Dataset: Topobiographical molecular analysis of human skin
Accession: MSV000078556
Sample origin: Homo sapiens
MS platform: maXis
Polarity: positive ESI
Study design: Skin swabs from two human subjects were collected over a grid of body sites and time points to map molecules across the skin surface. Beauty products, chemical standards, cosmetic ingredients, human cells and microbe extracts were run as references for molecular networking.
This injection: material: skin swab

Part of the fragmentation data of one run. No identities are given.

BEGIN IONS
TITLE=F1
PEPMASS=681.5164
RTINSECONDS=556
115.1117 3
117.0898 5
173.1522 4
175.1331 2
231.1957 3
233.1750 3
255.2320 3
656.0031 3
656.5016 3
657.0045 5
670.0123 4
670.5150 8
677.4506 6
677.9535 14
678.4543 19
678.5263 100
678.9498 9
679.0258 77
679.1329 2
679.4570 4
679.5291 38
679.5939 2
END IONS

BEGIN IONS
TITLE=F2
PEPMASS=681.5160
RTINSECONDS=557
115.1114 5
173.1520 8
231.1965 4
255.2279 4
655.9925 4
656.4990 4
670.0106 3
670.5151 4
677.4513 10
677.9534 16
678.4580 14
678.5240 100
678.9553 8
679.0283 100
679.1027 2
679.4527 4
679.5311 44
679.9569 2
END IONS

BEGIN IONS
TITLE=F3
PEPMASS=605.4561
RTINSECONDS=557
115.1082 45
117.0876 60
231.1995 38
233.1773 43
266.1707 30
269.7168 56
298.7374 35
306.2177 30
371.2436 46
380.9469 30
385.7999 29
388.2866 33
598.1133 46
598.4621 86
598.7905 51
599.7728 73
600.1070 83
600.4354 100
601.4285 49
602.1630 30
603.4150 42
603.7917 87
END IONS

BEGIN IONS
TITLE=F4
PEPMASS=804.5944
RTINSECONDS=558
115.1115 54
117.0909 46
173.1529 97
174.1572 10
175.1317 24
231.1942 52
232.1984 8
233.1742 35
269.7152 15
270.2213 9
289.2366 20
291.2153 16
298.7363 12
299.2422 11
327.7603 12
328.2639 7
328.7597 9
330.2361 8
347.2769 6
349.2547 6
356.7775 8
357.2815 9
359.7642 7
366.2890 6
385.7984 7
405.3190 7
429.2811 7
444.3382 7
446.3252 7
669.4626 14
670.4714 8
801.1021 73
801.6021 100
802.1039 93
802.6046 36
804.5864 15
END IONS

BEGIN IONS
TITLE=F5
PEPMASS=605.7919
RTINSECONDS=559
115.1122 32
231.1956 16
233.1765 21
243.1776 15
269.7200 18
272.1938 21
289.2364 16
298.7390 14
324.8951 15
330.2421 17
476.3607 12
485.3459 13
570.5224 13
588.5336 31
597.9583 21
598.1157 65
598.4565 24
598.7919 39
599.1154 20
599.7707 36
600.1010 33
600.4454 49
600.7812 15
601.4229 13
602.4609 18
603.7914 68
605.7830 100
END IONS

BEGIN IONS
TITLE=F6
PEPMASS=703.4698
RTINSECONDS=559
117.1006 7
118.0923 9
173.1582 8
255.2314 8
292.3033 8
295.2543 7
365.1470 7
647.2769 7
655.9869 7
656.5206 10
658.9732 9
669.4648 100
669.5839 11
669.8683 8
669.9653 79
670.4671 70
670.5580 7
670.9689 20
671.4965 11
683.9507 6
684.4585 5
695.8648 10
699.9433 8
700.0287 5
700.4768 10
700.5216 6
701.0350 9
701.5587 5
701.7985 7
703.4695 26
END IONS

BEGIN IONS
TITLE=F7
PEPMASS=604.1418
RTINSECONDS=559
115.1111 56
173.1526 62
175.1300 26
231.1919 22
232.1833 28
233.1725 65
269.7152 38
272.1967 28
327.7606 30
356.7773 29
405.3234 22
429.2635 26
597.9465 33
598.1185 60
598.4555 72
598.7943 76
599.1290 41
599.7726 100
600.0980 91
600.4442 36
601.4319 48
601.7704 52
602.0797 30
END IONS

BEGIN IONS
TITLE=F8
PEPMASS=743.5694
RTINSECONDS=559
115.1133 10
117.0919 17
123.9402 8
159.1383 7
217.1015 7
243.2391 9
253.1424 9
329.2384 8
391.8731 8
411.2744 8
577.4097 8
664.5334 8
666.9875 26
667.4056 9
667.4910 8
669.4661 100
669.9675 35
670.4620 25
670.8359 9
671.4945 9
675.4784 13
677.9496 9
680.9667 8
684.4524 9
687.9261 9
690.9853 9
698.9354 8
700.6402 8
717.9384 9
731.5223 9
740.9317 16
741.0179 12
741.4326 16
741.5171 15
742.0149 11
743.5587 86
END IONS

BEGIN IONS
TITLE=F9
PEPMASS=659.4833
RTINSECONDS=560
115.1112 39
117.0906 24
173.1537 100
174.1571 11
175.1317 15
214.1539 17
231.1952 48
233.1736 32
241.2012 7
243.1762 15
251.1845 6
269.7193 30
270.2211 13
272.1961 17
272.6977 7
289.2360 16
290.2372 6
291.2169 10
298.7391 32
299.2422 14
301.2179 17
301.7184 7
327.7597 20
328.2618 8
330.2368 17
330.7416 8
347.2799 11
356.7830 11
359.2600 8
385.8012 6
405.3196 10
655.9957 100
656.4967 72
656.9977 43
657.5014 13
659.4765 13
END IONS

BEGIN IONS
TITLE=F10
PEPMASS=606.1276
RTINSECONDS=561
115.1111 33
117.0905 33
173.1521 68
231.1934 25
233.1738 33
261.2087 20
269.7171 38
272.1922 21
272.6984 20
291.2130 19
298.7380 25
301.2146 21
327.7571 19
359.2655 21
445.3142 20
597.9446 22
598.1157 86
598.4545 100
598.7897 55
599.7734 98
600.1061 72
600.4373 50
600.7769 31
601.4258 19
601.7537 21
603.7947 89
604.1318 81
604.4622 67
END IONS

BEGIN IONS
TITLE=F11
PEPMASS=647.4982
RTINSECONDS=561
115.1132 32
116.1151 11
117.0900 45
139.9109 6
159.1364 10
173.1527 100
174.1603 13
175.1337 64
176.1360 9
203.1620 12
231.1617 9
231.1947 47
232.2020 8
233.1750 36
261.2072 7
270.7181 7
284.8562 6
289.2342 28
290.7359 8
291.2174 22
298.7491 8
319.7480 7
328.2435 7
344.2136 6
349.2575 30
349.3042 6
350.2591 10
386.2888 8
405.3238 9
407.3026 16
465.3409 12
503.3867 8
523.3782 6
561.4033 8
578.4469 8
581.4291 11
END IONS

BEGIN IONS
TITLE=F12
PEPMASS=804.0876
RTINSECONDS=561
115.1114 38
117.0901 28
173.1529 83
174.1534 7
175.1316 11
214.1512 12
231.1949 27
232.1975 9
233.1725 26
251.1855 7
269.7177 13
270.2223 11
289.2349 17
291.2137 8
298.7396 13
301.2129 7
308.2413 5
327.7628 14
330.7396 7
347.2822 15
349.2555 6
356.7777 12
357.2784 6
359.2592 8
365.2844 6
385.7995 12
395.3100 7
405.3170 6
407.3032 6
429.2806 5
443.8436 6
669.9705 8
801.0999 100
801.6038 89
802.1040 55
804.0788 28
END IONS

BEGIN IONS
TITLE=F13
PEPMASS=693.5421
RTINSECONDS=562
115.1100 70
117.0911 57
173.1537 100
231.1981 40
233.1772 34
269.7280 27
270.2148 26
272.7010 26
289.2342 28
291.2405 33
299.2397 37
328.7627 29
330.2315 25
350.2675 25
656.9862 38
658.4583 40
685.0216 60
685.5269 53
686.0219 48
687.5005 43
690.5103 26
691.5285 32
692.0199 25
END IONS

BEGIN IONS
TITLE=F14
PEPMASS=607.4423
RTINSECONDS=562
115.1108 9
117.0917 22
173.1528 23
243.1772 16
269.7185 11
272.1969 14
298.7449 9
301.2234 10
330.2393 14
330.7426 9
485.3486 9
598.4585 14
598.7819 11
599.1221 11
599.7698 40
600.1062 34
600.4352 19
600.7778 9
601.4283 11
601.7508 13
604.1302 20
604.8041 14
605.0891 9
605.4464 100
605.7838 92
607.4373 58
END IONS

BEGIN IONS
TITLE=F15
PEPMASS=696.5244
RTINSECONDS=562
115.1120 15
117.0924 9
145.1253 5
159.1384 5
173.1520 29
174.1539 9
231.1965 11
233.1714 16
269.7215 8
270.2213 5
291.2166 6
327.7553 7
330.2351 4
369.2616 6
385.7969 5
464.3484 5
485.3549 5
655.9977 10
669.4678 7
669.9613 6
670.4781 7
685.0168 6
685.5201 21
686.0231 7
688.0091 6
688.8552 5
692.5422 5
693.5318 100
693.7026 5
693.7428 4
694.0355 89
694.5329 84
END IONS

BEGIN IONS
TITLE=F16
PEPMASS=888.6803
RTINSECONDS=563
115.1109 22
117.0898 29
173.1542 100
231.1944 50
232.1968 19
233.1740 25
234.1750 21
289.2352 33
298.7377 12
299.2340 15
328.2617 17
330.7338 13
347.2834 20
349.2516 13
385.7945 12
405.3196 22
407.2925 18
416.8251 13
425.8356 12
443.3627 14
453.3566 20
463.3481 22
465.3471 15
568.9234 19
658.4888 13
809.6074 41
810.1208 25
810.6148 19
812.0847 26
812.5963 18
813.6116 12
814.5727 30
815.0712 19
816.5859 13
885.5577 18
887.1054 21
END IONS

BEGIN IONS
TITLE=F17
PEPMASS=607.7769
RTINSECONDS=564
115.1111 11
117.0900 6
173.1546 15
231.1943 7
233.1727 9
241.1971 6
243.1784 7
272.1960 10
301.2200 9
313.1974 5
327.7617 6
330.2410 6
388.2819 7
598.4500 5
598.7896 5
599.1378 5
599.7738 21
600.1091 27
600.4387 15
600.7772 5
601.4210 10
601.7597 5
602.0878 5
604.1337 9
604.4645 14
605.4500 72
605.7830 100
606.1145 56
607.7689 32
END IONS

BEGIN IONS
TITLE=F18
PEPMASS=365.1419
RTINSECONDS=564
120.9877 100
151.0989 85
363.2221 70
END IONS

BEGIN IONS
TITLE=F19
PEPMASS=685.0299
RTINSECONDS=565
101.0965 14
115.1109 61
117.0900 54
159.1362 13
173.1536 100
175.1313 41
214.1570 18
231.1946 84
232.1969 17
233.1746 46
241.1985 22
251.1867 25
261.2088 18
269.7175 44
270.2215 20
272.1936 22
272.6976 18
289.2321 13
291.2130 29
298.7407 47
299.2443 32
301.2172 21
327.7622 36
330.2405 18
337.2653 14
347.2762 14
356.7842 16
359.2632 13
385.8037 16
389.2507 14
405.3219 14
407.3036 14
682.1779 14
682.5072 27
682.8492 13
683.5065 16
END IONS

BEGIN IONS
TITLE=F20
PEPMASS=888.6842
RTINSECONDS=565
115.1114 40
117.0921 44
141.1152 22
157.1241 20
159.1367 26
173.1514 100
174.1580 23
231.1957 82
233.1759 66
298.7389 17
299.2368 17
356.7845 21
395.3079 18
405.3173 23
407.3005 26
415.3245 18
482.3624 16
510.8907 18
531.9256 18
568.9185 28
599.9749 17
626.9983 18
677.5005 21
679.4633 18
698.4875 28
773.1017 23
809.6063 39
810.1136 55
812.0859 23
812.6014 22
814.5541 18
815.0648 35
822.6133 18
880.1581 23
880.6478 18
886.2084 18
END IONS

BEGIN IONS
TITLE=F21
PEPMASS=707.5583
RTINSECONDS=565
97.0596 10
227.2050 14
255.2314 22
283.2623 38
307.2613 15
308.2740 11
309.3081 10
357.2825 10
365.1337 20
385.8084 10
568.4776 10
669.4729 11
669.9868 12
674.4404 12
683.9534 12
699.0468 12
703.9921 50
704.4986 80
704.7935 11
704.9957 100
705.4312 11
705.4957 29
705.5998 12
706.0035 20
END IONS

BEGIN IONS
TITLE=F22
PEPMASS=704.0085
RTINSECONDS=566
101.0905 22
125.1250 18
127.1457 20
173.1550 28
241.2001 20
242.1923 17
283.2673 26
284.2661 17
365.1335 22
366.1379 22
385.7655 19
539.2968 19
608.4391 17
657.4941 20
658.7590 19
669.4725 22
669.9738 23
670.4689 22
692.5072 18
695.4788 18
699.9882 89
700.4941 100
700.9916 43
701.5228 20
END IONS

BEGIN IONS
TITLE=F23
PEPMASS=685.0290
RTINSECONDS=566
115.1117 49
116.1150 8
117.0908 26
157.1233 6
173.1530 100
174.1564 9
175.1325 13
214.1575 8
231.1955 53
232.1992 11
233.1736 20
243.1766 9
269.7180 38
270.2209 15
272.1961 11
289.2370 22
291.2150 9
298.7396 34
299.2405 12
301.2157 14
327.7617 24
328.2645 10
328.7627 6
330.2416 8
330.7437 8
347.2795 6
349.2585 6
356.7831 14
359.2671 7
365.7862 6
385.8058 13
414.8221 7
429.2759 7
682.5112 7
683.5033 9
END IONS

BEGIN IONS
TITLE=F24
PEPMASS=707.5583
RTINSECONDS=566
115.1116 5
117.0915 5
118.0973 4
173.1540 8
174.1535 5
175.1339 7
192.9460 3
280.6874 3
323.2971 7
349.2784 4
369.7954 5
501.3223 4
503.3052 4
544.9443 4
669.4493 3
697.0562 4
699.5214 8
703.9975 44
704.4941 52
704.6071 5
704.9988 30
705.5060 6
705.6245 4
705.9958 8
707.5480 100
END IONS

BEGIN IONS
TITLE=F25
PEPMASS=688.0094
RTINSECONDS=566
115.1105 32
117.0914 16
173.1532 52
174.1568 8
175.1331 13
214.1549 7
231.1967 26
233.1748 18
241.1990 9
243.1762 10
269.7191 20
270.2208 14
272.1952 6
289.2361 15
290.2428 5
298.7416 21
299.2412 9
301.2177 9
327.7590 16
328.2636 7
330.2347 14
330.7416 5
347.2773 11
349.2555 5
356.7810 16
357.2789 8
359.2603 5
385.7974 7
386.3037 4
405.3204 4
423.8400 4
446.3253 6
465.3357 4
685.0184 100
685.5192 81
686.0184 46
END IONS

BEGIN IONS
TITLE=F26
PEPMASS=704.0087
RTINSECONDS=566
115.1117 23
117.0912 21
133.0894 14
173.1522 48
231.1974 17
281.2462 13
365.1326 30
445.2653 14
535.3864 13
681.0398 14
695.4915 24
695.9868 25
699.4896 14
699.5318 27
699.9932 100
700.4923 89
700.9842 46
701.0427 15
701.3302 12
701.4832 16
701.5277 28
END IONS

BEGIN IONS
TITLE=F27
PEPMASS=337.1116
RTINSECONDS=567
129.0742 57
319.2851 100
END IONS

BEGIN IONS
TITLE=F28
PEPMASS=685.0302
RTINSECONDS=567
115.1113 38
117.0899 24
157.1203 7
173.1533 100
174.1568 11
175.1315 21
214.1546 6
231.1953 50
232.1958 7
233.1739 32
243.1764 6
269.7184 37
270.2198 14
272.1965 13
289.2382 25
290.2363 6
291.2138 9
298.7393 43
299.2393 17
301.2170 16
327.7601 28
328.2603 12
330.2383 7
347.2786 12
356.7831 15
357.2824 8
359.2593 7
365.7818 7
366.2895 8
385.8022 10
386.3035 7
388.2776 6
405.3209 8
414.8186 6
601.4211 6
END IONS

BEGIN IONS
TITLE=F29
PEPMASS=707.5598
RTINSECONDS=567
107.9639 5
115.1126 10
117.0905 15
173.1544 9
231.1933 7
283.1776 8
289.2397 5
347.2783 5
347.7304 5
365.1336 11
547.4020 5
559.3748 5
607.2919 5
695.4728 5
695.9831 8
699.0383 7
699.5255 7
700.0378 6
703.9953 80
704.5007 100
705.0014 76
705.3962 5
705.4943 36
705.9949 19
END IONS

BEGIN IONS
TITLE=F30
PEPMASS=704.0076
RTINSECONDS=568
115.1085 27
118.0966 17
173.1533 36
174.1561 17
175.1296 14
271.1305 19
307.2640 16
329.1699 14
365.1330 22
463.3675 24
635.4144 14
695.4854 27
695.9911 22
699.4847 16
699.9875 100
700.4926 94
700.9406 13
701.0010 38
701.5294 36
701.9941 14
702.0556 13
END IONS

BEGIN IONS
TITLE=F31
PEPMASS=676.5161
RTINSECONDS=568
115.1126 23
117.0917 53
166.1255 8
173.1534 100
174.1548 20
175.1336 19
231.1561 14
231.1959 35
232.1948 13
233.1743 29
261.2095 17
261.7134 8
268.8372 10
289.2382 23
290.2196 18
290.2430 8
291.2137 47
302.2022 8
310.2318 16
337.1029 9
349.2576 17
357.2711 8
365.1354 16
366.2786 8
371.1013 12
405.3224 11
415.3445 8
417.3080 8
465.3437 8
466.3521 9
552.9046 8
590.4264 9
672.4955 10
672.9930 9
674.4751 14
674.9781 17
END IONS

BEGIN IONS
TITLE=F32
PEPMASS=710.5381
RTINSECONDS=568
115.1107 6
117.0891 5
173.1543 10
175.1318 3
233.1698 4
250.0645 2
289.2446 3
312.7476 3
559.3842 3
644.8107 2
668.4897 2
685.4149 2
685.5239 6
686.0108 4
687.4960 2
699.0380 4
699.5261 9
699.7352 3
700.0336 3
706.4797 7
706.9731 13
707.2953 2
707.4740 23
707.5453 88
707.8286 3
707.9793 8
708.0465 100
708.1369 3
708.4656 9
708.5505 53
708.6709 2
END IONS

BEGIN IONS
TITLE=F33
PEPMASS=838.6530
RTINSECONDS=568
115.1114 100
116.1130 32
117.0897 39
158.1216 17
173.1535 49
174.1417 21
174.1581 26
175.1352 21
185.1284 20
231.1967 17
232.2006 30
233.1717 61
289.2492 17
290.2063 18
292.2114 17
311.2831 17
427.2930 17
601.4349 17
670.4606 17
697.4720 18
698.4864 35
698.9948 40
700.0087 17
716.9585 17
754.5542 17
812.9419 24
830.6268 32
834.3383 20
834.6852 17
835.5443 20
835.6092 17
835.9410 18
836.1222 26
END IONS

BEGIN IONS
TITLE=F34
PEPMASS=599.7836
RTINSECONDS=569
115.1098 35
117.0918 25
173.1527 44
175.1332 43
203.1631 15
215.1607 15
231.1947 25
233.1739 48
234.1805 21
269.7189 63
270.2232 24
272.1974 31
291.2134 18
298.7392 37
299.2415 18
301.2201 18
321.2514 16
327.7595 30
343.9075 19
347.2863 16
356.7794 15
359.2611 14
359.9486 11
367.2647 21
385.8018 21
405.3214 10
437.3421 12
510.8961 11
538.4353 13
596.4597 11
598.1223 100
END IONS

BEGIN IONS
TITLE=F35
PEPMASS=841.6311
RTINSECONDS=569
115.0741 5
115.1115 18
116.0793 3
117.0891 8
159.1346 4
173.1519 16
175.1315 4
185.1419 3
214.1528 4
231.1911 9
233.1801 4
289.2370 5
298.7387 3
367.2761 3
369.2736 6
541.3946 5
589.7480 4
670.4703 4
698.4852 6
698.9838 8
699.4977 7
739.3347 4
837.8623 4
838.6356 49
838.8845 4
839.1380 100
839.6346 48
839.9433 5
END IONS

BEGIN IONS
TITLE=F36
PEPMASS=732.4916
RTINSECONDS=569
117.0919 7
174.1485 6
175.1285 6
192.9458 5
204.1590 7
214.1586 8
230.1399 6
233.1736 6
239.0895 8
281.1337 6
283.1708 6
362.8355 5
421.9181 6
426.3073 6
481.4466 6
575.3953 8
617.9751 8
653.9656 6
690.9277 5
698.4813 100
698.9866 74
699.2515 10
699.4906 29
699.9922 15
700.6506 6
700.7296 5
706.9694 5
712.9836 8
724.9927 6
729.0562 8
729.5488 11
729.7274 7
729.9046 6
730.5373 19
END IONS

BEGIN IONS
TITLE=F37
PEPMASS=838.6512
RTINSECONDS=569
108.0879 17
115.1095 74
117.0888 46
129.9747 17
173.1527 100
175.1338 25
214.1528 18
224.1681 16
231.1939 34
233.1719 23
289.2397 21
309.2852 22
311.2867 23
312.2907 17
369.7913 15
372.2441 18
663.4771 14
698.4861 61
698.9940 43
699.4952 25
719.1322 18
727.4467 17
788.6992 14
829.8952 18
830.1155 28
830.6218 18
834.9185 16
836.0713 16
END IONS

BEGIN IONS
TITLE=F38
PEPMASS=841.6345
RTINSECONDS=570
115.1107 8
116.1172 8
117.0909 12
145.1252 6
149.8550 5
155.1061 5
173.1517 29
175.1298 14
231.2005 12
233.1726 5
269.7158 10
328.2615 5
349.2552 9
371.8817 5
380.9578 5
429.3009 6
604.0234 5
697.4836 5
698.4824 6
698.5294 12
698.9831 7
699.4948 6
699.9903 9
737.5334 5
815.3870 5
821.9573 5
837.8760 5
838.6357 100
838.8938 7
839.1383 83
839.6371 82
839.7017 9
END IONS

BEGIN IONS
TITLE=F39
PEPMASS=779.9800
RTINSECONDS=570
115.0741 4
115.1111 5
117.0904 4
173.1513 4
175.1364 3
213.1822 5
214.1499 3
231.1907 7
232.9929 3
240.0497 4
430.2873 4
537.7417 3
693.2396 3
696.0081 29
696.5110 29
697.0168 7
697.5081 6
698.4847 100
698.8401 3
698.9880 81
699.0763 4
699.4875 45
699.6301 3
699.8878 3
699.9918 12
700.4841 5
706.4797 5
768.3023 3
777.5360 4
777.9389 4
778.0338 3
778.0819 3
778.4312 4
END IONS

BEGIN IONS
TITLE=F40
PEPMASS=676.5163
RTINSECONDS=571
115.0698 10
115.1109 44
117.0911 54
118.0951 7
173.1526 100
174.1565 24
175.1328 28
176.1412 7
203.1610 17
217.1785 10
224.8860 7
231.1947 59
232.2002 20
233.1737 57
234.1781 10
289.2373 21
290.2325 12
291.2149 29
299.7359 7
307.2464 8
337.0995 9
347.2758 9
357.2711 10
365.2936 11
405.3142 10
407.3035 11
408.2989 8
465.3391 9
466.3380 8
503.8759 7
523.3833 12
581.4245 15
657.4669 8
673.4978 8
END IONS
